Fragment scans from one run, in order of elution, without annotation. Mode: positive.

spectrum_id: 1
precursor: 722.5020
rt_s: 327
moz: [135.1166, 149.1310, 175.1492, 195.1387, 247.1658, 248.1736, 261.1862, 275.2040, 339.2675, 357.2784, 358.2832, 359.2838, 375.2876, 376.2876, 393.2996, 405.1667, 410.3284, 411.3283, 412.3294, 415.2827, 433.2858, 720.3739]
RelativeIntensity: [0.03, 0.03, 0.05, 0.05, 0.04, 0.04, 0.04, 0.04, 0.04, 1.00, 0.23, 0.03, 0.17, 0.04, 0.03, 0.03, 0.40, 0.12, 0.04, 0.19, 0.05, 0.03]

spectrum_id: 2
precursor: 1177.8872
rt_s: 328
moz: [339.2682, 357.2791, 358.2822, 359.2859, 375.2901, 376.2952, 785.5929, 786.5963, 787.6003]
RelativeIntensity: [0.06, 1.00, 0.24, 0.04, 0.15, 0.04, 0.47, 0.25, 0.07]

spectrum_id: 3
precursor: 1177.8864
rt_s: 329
moz: [339.2687, 357.2789, 358.2820, 359.2856, 375.2896, 376.2927, 783.5782, 784.5825, 785.5927, 786.5963, 787.6005]
RelativeIntensity: [0.06, 1.00, 0.25, 0.04, 0.13, 0.04, 0.03, 0.02, 0.48, 0.24, 0.06]

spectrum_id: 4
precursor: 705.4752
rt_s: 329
moz: [135.1156, 147.1155, 149.1331, 181.1232, 215.1785, 221.1547, 229.1957, 235.1695, 247.1698, 261.1845, 275.1979, 337.2496, 339.2661, 355.2630, 356.2668, 357.2780, 358.2820, 359.2889, 373.2721, 374.2778, 375.2890]
RelativeIntensity: [0.03, 0.03, 0.03, 0.02, 0.04, 0.03, 0.02, 0.02, 0.03, 0.02, 0.02, 0.05, 0.04, 0.15, 0.05, 1.00, 0.22, 0.04, 0.16, 0.05, 0.09]

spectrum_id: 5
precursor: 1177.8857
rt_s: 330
moz: [339.2667, 355.2616, 357.2787, 358.2821, 359.2849, 373.2740, 375.2881, 376.2926, 783.5787, 784.5811, 785.5907, 786.5956, 787.5998]
RelativeIntensity: [0.07, 0.04, 1.00, 0.25, 0.04, 0.04, 0.14, 0.03, 0.08, 0.06, 0.46, 0.21, 0.06]

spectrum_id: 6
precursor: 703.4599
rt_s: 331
moz: [121.1009, 135.1150, 147.1163, 175.1466, 195.1380, 211.1488, 213.1659, 215.1774, 243.2113, 247.1697, 285.2224, 319.2380, 337.2529, 338.2560, 339.2686, 355.2633, 356.2676, 357.2783, 358.2818, 373.2734, 374.2768, 375.2844]
RelativeIntensity: [0.03, 0.03, 0.04, 0.06, 0.05, 0.03, 0.06, 0.03, 0.03, 0.06, 0.03, 0.03, 0.21, 0.05, 0.04, 0.69, 0.17, 1.00, 0.17, 0.67, 0.17, 0.08]

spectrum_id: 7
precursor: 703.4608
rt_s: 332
moz: [133.1026, 135.1158, 159.1182, 161.1308, 195.1376, 201.1630, 215.1777, 221.1529, 243.2072, 261.1836, 267.2104, 319.2387, 337.2523, 338.2567, 339.2626, 355.2634, 356.2672, 357.2793, 358.2812, 373.2736, 374.2765, 375.2892]
RelativeIntensity: [0.04, 0.04, 0.05, 0.04, 0.03, 0.05, 0.04, 0.03, 0.03, 0.05, 0.03, 0.07, 0.27, 0.08, 0.06, 0.89, 0.25, 1.00, 0.21, 0.75, 0.20, 0.10]

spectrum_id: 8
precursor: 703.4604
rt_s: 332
moz: [133.1029, 147.1145, 159.1165, 161.1338, 213.1641, 215.1783, 221.1517, 225.1642, 235.1687, 245.1576, 319.2390, 337.2525, 338.2595, 339.2652, 345.2068, 355.2634, 356.2655, 357.2790, 358.2794, 373.2727, 374.2785, 375.2909]
RelativeIntensity: [0.04, 0.04, 0.06, 0.06, 0.06, 0.05, 0.04, 0.05, 0.04, 0.04, 0.07, 0.34, 0.04, 0.10, 0.04, 0.69, 0.25, 1.00, 0.17, 0.71, 0.20, 0.11]

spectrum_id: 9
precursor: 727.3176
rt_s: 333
moz: [121.1020, 183.1191, 225.1641, 337.2410, 338.2356, 339.2489, 357.2815, 358.2817, 365.2084, 413.2660, 414.2674, 415.2804, 416.2845, 433.2902, 434.2960, 665.3150, 667.2982, 668.3036, 703.3029, 724.3530, 725.3384, 727.3156]
RelativeIntensity: [0.03, 0.05, 0.10, 0.08, 0.05, 0.05, 0.08, 0.06, 0.05, 1.00, 0.24, 0.85, 0.10, 0.10, 0.03, 0.03, 0.07, 0.04, 0.04, 0.04, 0.22, 0.56]

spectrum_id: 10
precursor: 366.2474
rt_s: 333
moz: [117.9963, 131.0870, 140.0192, 171.1373, 172.1378, 197.0721, 199.1783, 222.9730, 236.9779, 241.9817, 245.1765, 269.1013, 283.1872, 290.1160, 299.2305, 305.1676, 305.2039, 306.1794, 345.2081, 349.2152, 364.2596]
RelativeIntensity: [0.03, 0.08, 0.05, 1.00, 0.11, 0.04, 0.05, 0.03, 0.04, 0.04, 0.03, 0.03, 0.04, 0.03, 0.04, 0.04, 0.03, 0.03, 0.08, 0.07, 0.03]

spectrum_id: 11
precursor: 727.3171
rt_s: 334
moz: [145.1022, 159.1151, 225.1612, 226.1618, 285.1852, 337.2346, 339.2520, 340.2555, 357.2768, 413.2678, 414.2686, 415.2810, 416.2864, 433.3029, 434.2972, 605.2953, 607.2776, 665.3156, 667.2960, 668.3190, 725.3409, 727.3165]
RelativeIntensity: [0.06, 0.06, 0.09, 0.05, 0.11, 0.13, 0.10, 0.07, 0.08, 1.00, 0.22, 0.57, 0.13, 0.05, 0.06, 0.09, 0.05, 0.09, 0.11, 0.05, 0.39, 0.60]

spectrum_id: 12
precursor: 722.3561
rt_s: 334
moz: [119.0829, 169.1024, 225.1626, 283.2078, 285.1884, 286.1812, 345.2088, 357.2808, 358.2820, 373.2705, 405.1651, 408.3098, 409.3131, 410.3265, 413.2665, 414.2776, 415.2815, 605.3044, 645.3217, 665.3156, 667.2867, 722.3615]
RelativeIntensity: [0.10, 0.10, 0.17, 0.18, 0.29, 0.10, 0.21, 0.48, 0.13, 0.14, 0.16, 0.22, 0.11, 0.20, 1.00, 0.13, 0.13, 0.09, 0.32, 0.11, 0.11, 0.16]

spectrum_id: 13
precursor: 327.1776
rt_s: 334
moz: [93.0702, 103.0579, 109.1014, 123.1163, 129.0574, 131.0854, 132.0843, 133.0656, 133.1028, 137.1347, 139.1105, 152.0809, 161.1320, 167.0861, 189.1490, 213.2133, 241.0853, 282.2770, 290.0709, 309.3236, 325.2745, 327.1802]
RelativeIntensity: [0.08, 0.07, 0.08, 0.07, 0.06, 0.16, 0.07, 0.15, 0.08, 0.09, 0.07, 0.09, 0.08, 0.08, 0.09, 0.09, 0.09, 0.09, 0.08, 0.07, 0.06, 1.00]

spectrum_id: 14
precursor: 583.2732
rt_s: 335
moz: [129.0727, 133.0718, 147.0601, 147.1191, 171.1355, 173.1304, 174.0584, 192.0703, 201.1671, 259.2023, 343.1868, 401.2242, 403.2114, 461.2511, 463.2269, 464.2383, 521.2706, 522.2807, 523.2562, 580.2918, 581.2925, 583.2741]
RelativeIntensity: [0.04, 0.03, 0.04, 0.04, 0.04, 0.05, 0.05, 0.19, 0.08, 0.07, 0.04, 0.07, 0.10, 0.05, 0.21, 0.09, 0.15, 0.06, 0.22, 0.06, 0.45, 1.00]

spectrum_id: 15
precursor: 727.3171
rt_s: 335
moz: [89.0613, 169.1029, 171.1179, 285.1826, 337.2397, 338.2431, 407.2336, 413.2661, 414.2684, 415.2830, 416.2972, 417.2988, 433.2671, 545.2726, 607.2761, 665.3141, 667.3044, 668.3053, 703.2921, 721.3149, 725.3411, 727.3184]
RelativeIntensity: [0.09, 0.11, 0.13, 0.09, 0.18, 0.10, 0.07, 1.00, 0.23, 0.41, 0.10, 0.08, 0.09, 0.08, 0.10, 0.15, 0.21, 0.08, 0.13, 0.08, 0.47, 0.94]

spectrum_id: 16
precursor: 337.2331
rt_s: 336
moz: [89.0601, 131.0821, 149.0944, 159.1158, 171.1397, 177.0572, 184.1240, 197.0247, 214.1398, 215.0898, 251.1171, 256.1584, 256.2300, 277.1560, 279.2033, 308.6871, 316.1464, 320.2579, 321.2639, 335.1648, 335.2338, 337.2347]
RelativeIntensity: [0.06, 0.04, 0.04, 0.06, 0.06, 0.05, 0.04, 0.05, 0.06, 0.04, 0.05, 0.05, 0.06, 0.05, 0.05, 0.08, 0.05, 0.08, 0.05, 0.14, 0.06, 1.00]

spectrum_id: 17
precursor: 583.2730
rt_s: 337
moz: [93.0705, 101.0596, 144.0937, 146.0601, 159.1143, 173.1350, 174.0580, 192.0668, 201.1627, 341.2091, 343.2033, 355.2690, 362.7210, 404.2139, 461.2311, 462.2561, 463.2382, 464.2231, 521.2701, 523.2522, 581.2928, 583.2751]
RelativeIntensity: [0.03, 0.05, 0.03, 0.04, 0.04, 0.03, 0.03, 0.14, 0.06, 0.05, 0.03, 0.09, 0.03, 0.04, 0.06, 0.09, 0.04, 0.03, 0.14, 0.22, 0.56, 1.00]

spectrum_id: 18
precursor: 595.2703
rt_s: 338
moz: [82.0716, 121.0997, 131.0838, 135.1179, 146.0935, 149.1304, 212.1160, 228.1839, 394.2250, 415.2102, 416.2142, 417.2255, 428.2422, 439.2148, 440.6918, 455.2700, 475.2306, 477.2580, 535.2581, 537.2571, 593.2671, 595.2777]
RelativeIntensity: [0.07, 0.07, 0.09, 0.09, 0.08, 0.13, 0.09, 0.10, 0.11, 0.19, 0.09, 0.09, 0.09, 0.09, 0.09, 0.08, 0.15, 0.08, 0.28, 0.09, 0.10, 1.00]

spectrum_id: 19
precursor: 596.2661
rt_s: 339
moz: [90.0518, 105.0687, 137.0947, 189.1294, 190.1673, 204.0774, 227.1403, 289.0636, 343.2244, 355.1899, 357.6972, 475.2137, 475.2753, 499.2925, 513.4000, 520.6118, 535.2484, 536.2426, 543.4188, 554.0463, 593.3636, 596.2730]
RelativeIntensity: [0.19, 0.29, 0.15, 0.18, 0.13, 0.13, 0.19, 0.16, 0.14, 0.27, 0.15, 0.38, 0.16, 0.15, 0.17, 0.15, 0.61, 0.20, 0.20, 0.14, 0.15, 1.00]

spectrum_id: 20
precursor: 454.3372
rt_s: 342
moz: [133.0861, 199.1692, 200.1728, 437.3121, 438.3113, 454.3355]
RelativeIntensity: [0.02, 1.00, 0.16, 0.22, 0.06, 0.11]

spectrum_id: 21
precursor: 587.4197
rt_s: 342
moz: [89.0587, 133.0853, 199.1694, 200.1726, 569.3893, 570.3879, 584.2779, 587.4202]
RelativeIntensity: [0.05, 0.06, 1.00, 0.14, 0.14, 0.03, 0.02, 0.10]

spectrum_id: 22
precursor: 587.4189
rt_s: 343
moz: [89.0580, 133.0857, 199.1694, 200.1721, 569.3883, 570.3938, 584.2775, 587.4192]
RelativeIntensity: [0.05, 0.06, 1.00, 0.13, 0.22, 0.07, 0.04, 0.22]

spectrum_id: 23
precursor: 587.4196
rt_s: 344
moz: [89.0588, 133.0857, 177.1127, 199.1692, 200.1721, 331.2485, 569.3904, 570.3932, 584.2770, 587.4191]
RelativeIntensity: [0.04, 0.06, 0.03, 1.00, 0.14, 0.02, 0.25, 0.09, 0.06, 0.23]

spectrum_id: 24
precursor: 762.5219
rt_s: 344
moz: [89.0586, 133.0857, 155.1436, 177.1099, 199.1703, 200.1730, 331.2559, 745.4875, 746.4868, 762.5240]
RelativeIntensity: [0.09, 0.09, 0.02, 0.02, 1.00, 0.10, 0.02, 0.04, 0.05, 0.69]

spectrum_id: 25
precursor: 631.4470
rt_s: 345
moz: [89.0590, 133.0847, 199.1695, 200.1732, 613.4169, 614.4230, 631.4463]
RelativeIntensity: [0.06, 0.07, 1.00, 0.12, 0.14, 0.05, 0.15]

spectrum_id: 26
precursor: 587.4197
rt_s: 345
moz: [89.0586, 133.0863, 199.1691, 200.1732, 202.1648, 243.1954, 569.3901, 570.3943, 584.2798, 587.4207]
RelativeIntensity: [0.04, 0.04, 1.00, 0.14, 0.02, 0.02, 0.14, 0.03, 0.06, 0.11]

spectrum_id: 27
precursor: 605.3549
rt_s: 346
moz: [87.0439, 120.0820, 131.0698, 133.0812, 196.0873, 198.1451, 199.1703, 218.0947, 227.1422, 227.2080, 248.2904, 275.9193, 282.8571, 290.2245, 375.2021, 451.3118, 471.2885, 547.2869, 547.3593, 582.3018, 588.3651, 605.3486]
RelativeIntensity: [0.05, 0.04, 0.04, 0.06, 0.04, 0.04, 0.10, 0.05, 0.04, 0.05, 0.05, 0.05, 0.04, 0.04, 0.04, 0.04, 0.04, 0.05, 0.04, 0.05, 0.04, 1.00]

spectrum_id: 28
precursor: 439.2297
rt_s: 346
moz: [133.1001, 135.0763, 135.1142, 155.1435, 171.0144, 177.1632, 199.1679, 200.1734, 237.1943, 259.1663, 319.1883, 377.2617, 379.2083, 383.3307, 401.3414, 402.9521, 405.2033, 423.3351, 437.2195, 437.2530, 437.3578, 439.2324]
RelativeIntensity: [0.08, 0.06, 0.06, 0.06, 0.06, 0.09, 0.82, 0.20, 0.06, 0.06, 0.13, 0.07, 0.17, 0.07, 0.07, 0.05, 0.10, 0.13, 0.20, 0.37, 0.05, 1.00]

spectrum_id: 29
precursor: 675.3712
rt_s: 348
moz: [89.0599, 128.0635, 133.0842, 144.0769, 145.1053, 199.1705, 299.1972, 300.2082, 315.2365, 329.2195, 349.1844, 350.1835, 359.2234, 367.1922, 368.1898, 419.2445, 426.1783, 480.2646, 568.8149, 599.3087, 609.0562, 657.4449]
RelativeIntensity: [0.08, 0.08, 0.15, 0.11, 0.10, 1.00, 0.26, 0.09, 0.08, 0.11, 0.96, 0.13, 0.18, 0.39, 0.09, 0.09, 0.08, 0.11, 0.09, 0.24, 0.08, 0.11]

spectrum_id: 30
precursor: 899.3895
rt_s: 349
moz: [124.0822, 129.0712, 141.0707, 180.0909, 185.1326, 199.1497, 199.1691, 319.2581, 337.2316, 396.3300, 457.2920, 599.3040, 613.7526, 717.3381, 779.3401, 837.3918, 838.4025, 839.3674, 840.3735, 896.4164, 897.4088, 899.3924]
RelativeIntensity: [0.10, 0.12, 0.08, 0.09, 0.14, 0.08, 0.11, 0.09, 0.17, 0.08, 0.09, 0.10, 0.09, 0.08, 0.10, 0.20, 0.10, 0.23, 0.13, 0.12, 0.75, 1.00]

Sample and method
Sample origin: Homo sapiens
Mass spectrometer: maXis
Study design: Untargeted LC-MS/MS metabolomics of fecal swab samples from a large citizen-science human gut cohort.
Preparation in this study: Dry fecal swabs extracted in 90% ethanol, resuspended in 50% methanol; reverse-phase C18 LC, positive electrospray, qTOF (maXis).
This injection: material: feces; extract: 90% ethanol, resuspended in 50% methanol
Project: AmericanGut3K dataset
MassIVE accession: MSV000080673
